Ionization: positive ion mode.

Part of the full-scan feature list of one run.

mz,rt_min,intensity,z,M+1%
467.439,16.07,1.5e2,-,-
647.623,16.07,1.5e2,-,-
663.657,16.07,1.3e2,-,-
542.570,16.07,1.1e2,-,-
682.625,16.07,1.1e2,-,-
700.661,16.07,1.1e2,-,-
639.662,16.07,1.0e2,-,-
680.695,16.07,7.9e1,-,-
407.347,16.07,7.5e1,-,-
341.291,16.07,6.5e1,-,-
732.574,16.07,5.2e1,-,-
533.360,16.07,5.0e1,-,-
725.661,16.07,4.4e1,-,-
559.501,16.08,1.8e2,-,-
503.436,16.08,1.7e2,-,-
467.433,16.08,1.6e2,-,-
439.392,16.08,1.5e2,-,-
583.493,16.08,1.1e2,-,-
365.294,16.08,1.0e2,-,-
638.554,16.08,9.7e1,-,-
380.325,16.08,9.2e1,-,-
703.697,16.08,5.2e1,-,-
345.253,16.08,4.0e1,-,-
430.345,16.08,3.9e1,-,-
683.588,16.08,9.2e1,-,-
715.683,16.08,4.6e1,-,-
343.308,16.08,4.5e1,-,-
658.621,16.09,1.7e2,-,-
483.470,16.09,1.7e2,-,-
688.668,16.09,1.5e2,-,-
631.598,16.09,1.4e2,-,-
596.511,16.09,1.1e2,-,-
627.579,16.09,1.1e2,-,-
486.408,16.09,1.1e2,-,-
409.359,16.09,1.0e2,-,-
679.678,16.09,8.6e1,-,-
744.569,16.09,5.9e1,-,-
390.305,16.09,3.9e1,-,-
621.612,16.10,1.9e2,-,-
703.542,16.10,9.7e1,-,-
419.337,16.10,9.2e1,-,-
741.453,16.10,6.3e1,-,-
665.562,16.10,5.8e1,-,-
610.187,16.10,4.4e1,-,-
626.568,16.11,2.0e2,-,-
672.636,16.11,1.6e2,-,-
597.503,16.11,1.1e2,-,-
568.466,16.11,9.2e1,-,-
471.366,16.11,8.4e1,-,-
525.415,16.11,8.3e1,-,-
458.469,16.11,6.0e1,-,-
402.306,16.11,5.3e1,-,-
741.673,16.11,3.9e1,-,-
445.339,16.12,1.9e2,-,-
543.458,16.12,1.7e2,-,-
517.446,16.12,1.5e2,-,-
512.412,16.12,1.4e2,-,-
671.601,16.12,1.2e2,-,-
611.635,16.12,1.0e2,-,-
429.325,16.12,7.9e1,-,-
539.420,16.12,7.4e1,-,-
744.580,16.12,6.2e1,-,-
701.675,16.12,5.8e1,-,-
462.406,16.13,1.6e2,-,-
668.607,16.13,1.5e2,-,-
569.484,16.13,9.8e1,-,-
659.521,16.13,9.0e1,-,-
639.548,16.13,7.8e1,-,-
689.672,16.13,7.2e1,-,-
751.522,16.13,4.4e1,-,-
356.321,16.13,4.4e1,-,-
698.630,16.13,1.4e2,-,-
542.564,16.13,1.2e2,-,-
456.449,16.13,1.1e2,-,-
469.449,16.13,1.1e2,-,-
682.614,16.13,1.1e2,-,-
611.629,16.13,1.1e2,-,-
657.596,16.13,1.1e2,-,-
457.459,16.13,5.0e1,-,-
715.561,16.13,4.7e1,-,-
217.111,16.13,3.9e1,-,-
487.394,16.14,1.6e2,-,-
583.487,16.14,1.1e2,-,-
570.590,16.14,9.5e1,-,-
338.344,16.14,6.9e1,-,-
701.542,16.14,5.3e1,-,-
387.276,16.14,5.1e1,-,-
313.245,16.14,4.9e1,-,-
384.348,16.14,4.8e1,-,-
689.521,16.14,4.6e1,-,-
503.429,16.15,1.7e2,-,-
631.591,16.15,1.5e2,-,-
690.687,16.15,1.3e2,-,-
365.292,16.15,1.1e2,-,-
511.399,16.15,7.7e1,-,-
706.720,16.15,7.3e1,-,-
720.701,16.15,5.5e1,-,-
383.334,16.15,4.6e1,-,-
356.317,16.15,4.2e1,-,-
449.386,16.16,1.7e2,-,-
435.369,16.16,1.7e2,-,-
461.382,16.16,1.7e2,-,-
459.365,16.16,1.5e2,-,-
686.536,16.16,1.5e2,-,-
575.435,16.16,1.4e2,-,-
473.385,16.16,1.2e2,-,-
513.525,16.16,1.2e2,-,-
357.269,16.16,9.8e1,-,-
639.563,16.16,8.8e1,-,-
584.618,16.16,7.7e1,-,-
398.374,16.16,6.6e1,-,-
291.259,16.16,6.0e1,-,-
633.607,16.17,1.8e2,-,-
467.432,16.17,1.7e2,-,-
441.388,16.17,1.7e2,-,-
515.432,16.17,1.5e2,-,-
684.631,16.17,1.5e2,-,-
380.328,16.17,1.1e2,-,-
704.700,16.17,8.7e1,-,-
472.387,16.17,8.1e1,-,-
186.985,16.17,7.5e1,-,-
616.455,16.17,6.8e1,-,-
413.387,16.17,6.6e1,-,-
414.405,16.17,6.6e1,-,-
352.303,16.17,6.4e1,-,-
343.303,16.17,5.5e1,-,-
481.348,16.17,4.8e1,-,-
670.614,16.18,1.7e2,-,-
629.581,16.18,1.3e2,-,-
702.685,16.18,1.1e2,-,-
429.319,16.18,7.8e1,-,-
486.497,16.18,7.0e1,-,-
718.721,16.18,6.5e1,-,-
345.251,16.18,4.1e1,-,-
243.889,16.18,3.8e1,-,-
587.527,16.19,1.8e2,-,-
485.385,16.19,1.5e2,-,-
448.388,16.19,1.5e2,-,-
690.679,16.19,1.4e2,1,50
465.340,16.19,1.3e2,1,47
696.622,16.19,1.1e2,1,70
665.670,16.19,8.9e1,-,-
746.571,16.19,8.7e1,-,-
744.568,16.19,6.8e1,-,-
687.522,16.19,4.8e1,-,-
475.402,16.19,1.8e2,-,-
640.582,16.19,1.7e2,-,-
499.399,16.19,1.3e2,-,-
335.283,16.19,1.3e2,-,-
726.637,16.19,1.2e2,-,-
686.651,16.19,1.2e2,-,-
500.416,16.19,1.2e2,-,-
443.340,16.19,1.1e2,-,-
366.320,16.19,1.0e2,-,-
381.325,16.19,6.6e1,-,-
489.336,16.19,6.6e1,-,-
375.281,16.19,5.8e1,-,-
319.304,16.19,5.5e1,-,-
802.633,16.19,3.8e1,-,-
542.459,16.20,1.9e2,-,-
491.438,16.20,1.7e2,-,-
557.470,16.20,1.7e2,-,-
425.380,16.20,1.5e2,-,-
541.551,16.20,1.5e2,-,-
439.399,16.20,1.3e2,-,-
716.702,16.20,7.9e1,-,-
665.683,16.20,7.6e1,-,-
389.291,16.20,7.5e1,-,-
444.361,16.20,7.2e1,-,-
378.315,16.20,7.1e1,-,-
354.294,16.20,7.0e1,-,-
395.342,16.20,6.4e1,-,-
675.524,16.20,5.9e1,-,-
574.440,16.21,1.9e2,-,-
569.583,16.21,1.8e2,-,-
617.578,16.21,1.7e2,-,-
658.515,16.21,1.3e2,-,-
422.375,16.21,1.2e2,-,-
540.442,16.21,1.1e2,-,-
699.616,16.21,9.6e1,-,-
500.523,16.21,9.4e1,-,-
485.492,16.21,7.8e1,-,-
471.481,16.21,6.2e1,-,-
102.092,16.21,5.6e1,-,-
430.340,16.21,4.8e1,-,-
423.369,16.22,1.7e2,-,-
637.647,16.22,1.4e2,-,-
657.582,16.22,1.3e2,-,-
377.295,16.22,1.2e2,-,-
556.581,16.22,1.0e2,-,-
403.308,16.22,7.0e1,-,-
383.337,16.22,5.1e1,-,-
509.378,16.22,4.6e1,-,-
483.464,16.23,1.6e2,-,-
497.484,16.23,1.6e2,-,-
654.599,16.23,1.5e2,-,-
645.612,16.23,1.3e2,-,-
460.384,16.23,1.1e2,-,-
666.692,16.23,1.0e2,-,-
355.304,16.23,9.2e1,-,-
368.317,16.23,7.2e1,-,-
707.507,16.23,6.2e1,-,-
747.578,16.23,6.0e1,-,-
664.661,16.24,1.8e2,-,-
451.398,16.24,1.5e2,-,-
635.628,16.24,1.5e2,-,-
623.622,16.24,1.4e2,-,-
367.310,16.24,1.2e2,-,-
469.457,16.24,1.1e2,-,-
643.586,16.24,1.1e2,-,-
714.683,16.24,8.9e1,-,-
570.598,16.24,7.9e1,-,-
639.671,16.24,7.4e1,-,-
716.562,16.24,5.5e1,-,-
731.578,16.24,4.4e1,-,-
674.645,16.24,1.8e2,-,-
672.631,16.24,1.5e2,-,-
698.640,16.24,1.2e2,-,-
541.441,16.24,1.0e2,-,-
596.498,16.24,9.4e1,-,-
704.689,16.24,8.7e1,-,-
638.543,16.24,8.0e1,-,-
413.384,16.24,7.5e1,-,-
182.981,16.24,6.4e1,-,-
706.711,16.24,6.0e1,-,-
695.587,16.24,4.7e1,-,-
527.435,16.25,1.2e2,-,-
429.327,16.25,8.1e1,-,-
393.326,16.25,8.0e1,-,-
790.592,16.25,6.9e1,-,-
395.348,16.25,6.6e1,-,-
273.173,16.25,6.1e1,-,-
291.257,16.25,5.9e1,-,-
402.309,16.25,5.4e1,-,-
284.304,16.25,4.3e1,-,-
613.520,16.26,1.3e2,-,-
371.108,16.26,1.3e2,-,-
661.639,16.26,1.2e2,-,-
642.213,16.26,1.1e2,-,-
357.264,16.26,1.0e2,-,-
446.367,16.26,1.0e2,-,-
677.672,16.26,9.5e1,-,-
405.324,16.26,6.2e1,-,-
533.370,16.26,5.4e1,-,-
732.724,16.26,4.6e1,-,-
102.094,16.26,4.6e1,-,-
370.343,16.26,4.3e1,-,-
502.437,16.27,1.7e2,-,-
629.565,16.27,1.4e2,-,-
615.491,16.27,1.1e2,-,-
443.346,16.27,1.0e2,-,-
394.348,16.27,9.8e1,-,-
659.633,16.27,9.8e1,-,-
696.632,16.27,9.7e1,-,-
428.420,16.27,5.7e1,-,-
697.443,16.28,1.6e2,-,-
585.503,16.28,1.4e2,-,-
678.673,16.28,1.4e2,1,59
623.631,16.28,1.3e2,-,-
682.619,16.28,1.0e2,-,-
141.968,16.28,7.8e1,-,-
680.700,16.28,6.8e1,-,-
599.528,16.29,1.2e2,-,-
668.604,16.29,1.2e2,-,-
597.610,16.29,1.1e2,-,-
649.649,16.29,1.0e2,-,-
555.460,16.29,9.5e1,-,-
730.716,16.29,6.4e1,-,-
442.437,16.30,7.9e1,-,-
664.210,16.30,6.0e1,-,-
663.219,16.30,1.2e2,-,-
662.243,16.30,8.4e1,-,-
964.724,16.30,6.6e1,-,-
336.308,16.30,6.5e1,-,-
1083.689,16.30,5.3e1,-,-
638.279,16.31,1.9e2,-,-
694.290,16.31,1.2e2,1,58
705.286,16.31,9.0e1,-,-
605.281,16.31,9.0e1,-,-
1279.563,16.31,8.6e1,-,-
1227.545,16.31,5.7e1,1,114
1069.677,16.31,5.2e1,-,-
1261.554,16.32,1.8e2,1,89
1229.563,16.32,1.7e2,1,73
689.282,16.32,1.6e2,1,45
608.859,16.32,1.5e2,-,-
621.275,16.32,1.5e2,-,-
611.572,16.32,1.3e2,-,-
1245.556,16.32,1.2e2,1,84
1819.856,16.32,1.2e2,1,120
701.284,16.32,9.5e1,-,-
597.622,16.32,9.3e1,-,-
408.364,16.32,8.6e1,-,-
645.247,16.32,8.6e1,-,-
1251.532,16.32,7.5e1,-,-
1041.634,16.32,6.0e1,-,-
1055.658,16.32,6.0e1,-,-
706.277,16.32,5.5e1,-,-
609.052,16.33,9.8e1,-,-
687.269,16.33,8.2e1,-,-
500.519,16.33,7.8e1,-,-
432.366,16.33,5.4e1,-,-
1097.706,16.33,5.1e1,-,-
1137.725,16.33,4.8e1,-,-
1073.697,16.33,4.4e1,-,-
630.283,16.34,1.3e2,-,-
441.354,16.34,1.2e2,-,-
460.391,16.35,9.4e1,-,-
920.692,16.35,1.6e2,1,64
486.407,16.35,1.0e2,-,-
469.360,16.35,7.9e1,-,-
665.684,16.35,7.0e1,-,-
659.524,16.35,6.9e1,-,-
718.720,16.35,6.0e1,-,-
485.490,16.35,6.0e1,-,-
417.326,16.35,4.6e1,-,-
900.517,16.36,1.6e2,-,-
583.597,16.36,1.5e2,-,-
613.539,16.36,1.4e2,-,-
637.642,16.36,1.3e2,-,-
627.557,16.36,1.1e2,-,-
556.572,16.36,1.1e2,-,-
940.596,16.36,1.1e2,-,-
921.708,16.36,1.0e2,1,62
542.568,16.36,9.4e1,-,-
947.513,16.36,8.5e1,-,-
625.522,16.36,7.8e1,-,-
970.606,16.36,7.2e1,-,-
996.622,16.36,7.0e1,-,-
687.654,16.36,6.8e1,-,-
471.474,16.36,5.0e1,-,-
900.529,16.37,1.9e2,1,59
511.499,16.37,1.8e2,-,-
626.566,16.37,1.7e2,-,-
664.672,16.37,1.6e2,-,-
335.283,16.37,1.3e2,-,-
499.405,16.37,1.0e2,-,-
675.660,16.37,9.1e1,-,-
363.292,16.37,8.8e1,-,-
905.482,16.37,8.4e1,-,-
639.664,16.37,8.1e1,-,-
925.639,16.37,7.8e1,-,-
186.984,16.37,5.3e1,-,-
557.587,16.37,4.2e1,-,-
575.532,16.38,1.9e2,-,-
485.392,16.38,1.6e2,-,-
633.604,16.38,1.6e2,-,-
503.436,16.38,1.4e2,-,-
454.439,16.38,1.4e2,-,-
860.494,16.38,1.3e2,-,-
663.651,16.38,1.1e2,-,-
881.621,16.38,9.6e1,-,-
427.388,16.38,8.3e1,-,-
381.330,16.38,7.7e1,-,-
710.629,16.38,7.6e1,-,-
273.169,16.38,6.9e1,-,-
413.382,16.38,6.1e1,-,-
398.375,16.38,5.8e1,-,-
490.440,16.39,1.9e2,-,-
491.431,16.39,1.8e2,-,-
584.509,16.39,1.7e2,-,-
451.401,16.39,1.6e2,-,-
569.585,16.39,1.6e2,-,-
419.348,16.39,1.1e2,-,-
696.625,16.39,1.1e2,-,-
397.350,16.39,1.0e2,-,-
394.344,16.39,9.5e1,-,-
718.706,16.39,8.8e1,-,-
403.303,16.39,7.9e1,-,-
659.632,16.39,7.8e1,-,-
725.621,16.39,6.8e1,-,-
378.311,16.39,5.9e1,-,-
291.261,16.39,5.8e1,-,-
479.426,16.40,1.9e2,-,-
652.660,16.40,1.7e2,-,-
672.635,16.40,1.6e2,-,-
501.409,16.40,1.4e2,-,-
473.381,16.40,1.2e2,-,-
680.698,16.40,1.1e2,-,-
698.647,16.40,1.0e2,-,-
665.674,16.40,8.6e1,-,-
389.290,16.40,8.5e1,-,-
472.390,16.40,7.7e1,-,-
703.553,16.40,7.2e1,-,-
706.711,16.40,6.4e1,-,-
846.655,16.40,6.3e1,-,-
531.458,16.41,1.9e2,-,-
477.414,16.41,1.8e2,-,-
487.387,16.41,1.5e2,-,-
498.405,16.41,1.5e2,-,-
555.569,16.41,1.5e2,-,-
629.571,16.41,1.4e2,-,-
837.593,16.41,1.4e2,-,-
643.582,16.41,1.3e2,-,-
712.631,16.41,1.2e2,-,-
368.322,16.41,8.2e1,-,-
409.359,16.41,8.1e1,-,-
365.292,16.41,7.9e1,-,-
616.454,16.41,7.3e1,-,-
338.345,16.41,5.8e1,-,-
